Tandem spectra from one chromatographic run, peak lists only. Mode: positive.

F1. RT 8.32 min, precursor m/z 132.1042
• 100.9837 Th / 6
• 106.0155 Th / 44
• 111.0220 Th / 50
• 115.9627 Th / 100
• 121.0265 Th / 45
• 132.1006 Th / 88

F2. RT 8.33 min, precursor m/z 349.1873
• 173.5292 Th / 5
• 217.1254 Th / 7
• 349.1835 Th / 100

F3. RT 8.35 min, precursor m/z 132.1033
• 86.0958 Th / 100
• 111.0192 Th / 58
• 115.9627 Th / 50
• 117.9592 Th / 47

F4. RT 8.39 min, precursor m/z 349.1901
• 231.0583 Th / 100
• 326.8373 Th / 31
• 333.1509 Th / 45
• 347.2886 Th / 61

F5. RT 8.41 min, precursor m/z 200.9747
• 165.1530 Th / 100

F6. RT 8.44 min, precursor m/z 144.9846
• 94.9591 Th / 20
• 110.0445 Th / 21
• 121.9689 Th / 100
• 144.9807 Th / 96

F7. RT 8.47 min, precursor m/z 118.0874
• 118.0853 Th / 100
• 118.1169 Th / 12
• 118.1649 Th / 5

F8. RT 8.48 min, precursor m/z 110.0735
• 88.0027 Th / 37
• 97.0083 Th / 15
• 100.0157 Th / 21
• 102.0103 Th / 40
• 110.0702 Th / 100

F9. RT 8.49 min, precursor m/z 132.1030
• 86.1003 Th / 45
• 87.1055 Th / 38
• 110.0133 Th / 29
• 111.0206 Th / 100
• 115.9647 Th / 32
• 118.9668 Th / 24

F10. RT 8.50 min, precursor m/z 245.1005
• 124.0870 Th / 22
• 133.0380 Th / 25
• 202.1205 Th / 19
• 245.0977 Th / 100

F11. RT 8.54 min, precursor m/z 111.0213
• 98.9615 Th / 100

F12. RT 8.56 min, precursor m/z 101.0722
• 98.9912 Th / 15
• 101.0710 Th / 100

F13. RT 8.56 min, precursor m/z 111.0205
• 90.5071 Th / 40
• 99.5118 Th / 100
• 107.0133 Th / 48
• 108.5194 Th / 64
• 109.5144 Th / 7

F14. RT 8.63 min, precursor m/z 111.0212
• 100.0099 Th / 100

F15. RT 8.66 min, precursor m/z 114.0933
• 86.0694 Th / 14
• 114.0911 Th / 100

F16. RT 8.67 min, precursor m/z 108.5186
• 99.5213 Th / 43
• 108.5171 Th / 100

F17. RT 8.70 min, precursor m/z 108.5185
• 108.0835 Th / 100

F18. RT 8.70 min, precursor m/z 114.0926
• 105.9644 Th / 3
• 111.0171 Th / 20
• 114.0931 Th / 100

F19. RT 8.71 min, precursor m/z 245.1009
• 202.1084 Th / 16
• 220.9059 Th / 25
• 245.1000 Th / 100

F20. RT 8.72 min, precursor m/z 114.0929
• 102.5113 Th / 20
• 114.0918 Th / 100

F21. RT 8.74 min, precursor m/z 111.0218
• 110.0703 Th / 91
• 111.0670 Th / 100
• 111.0898 Th / 26
• 111.1039 Th / 36

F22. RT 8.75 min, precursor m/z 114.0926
• 113.0724 Th / 18
• 114.0316 Th / 18
• 114.0529 Th / 14
• 114.0915 Th / 100
• 114.1149 Th / 18

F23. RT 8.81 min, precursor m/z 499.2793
• 165.9240 Th / 5
• 241.8944 Th / 3
• 245.8967 Th / 7
• 266.0503 Th / 11
• 286.1701 Th / 18
• 302.8209 Th / 9
• 497.3237 Th / 4
• 499.2723 Th / 100

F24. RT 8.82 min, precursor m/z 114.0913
• 113.1050 Th / 14
• 114.0906 Th / 100

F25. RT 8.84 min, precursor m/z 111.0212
• 110.0704 Th / 96
• 110.0981 Th / 29
• 110.1213 Th / 6
• 111.0671 Th / 100
• 111.0913 Th / 46

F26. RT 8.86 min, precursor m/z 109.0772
• 98.0142 Th / 23
• 109.0764 Th / 100

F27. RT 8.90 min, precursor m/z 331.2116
• 106.0375 Th / 18
• 138.0751 Th / 15
• 163.9264 Th / 17
• 227.2001 Th / 8
• 263.8363 Th / 12
• 329.2423 Th / 14
• 331.2107 Th / 100

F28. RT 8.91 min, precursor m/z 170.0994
• 112.0875 Th / 32
• 170.0993 Th / 100

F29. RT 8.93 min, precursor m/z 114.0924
• 111.5119 Th / 16
• 114.0897 Th / 100

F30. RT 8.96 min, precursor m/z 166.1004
• 98.0954 Th / 22
• 121.0759 Th / 13
• 124.0845 Th / 28
• 125.0697 Th / 19
• 166.1003 Th / 100

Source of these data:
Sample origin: Homo sapiens
Instrument: maXis
Material: facial skin swab
Method: C18 reverse phase, ESI positive, maXis
Extract: ethanol-water 1:1
Clinical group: healthy
Study: Shiseido skin samples
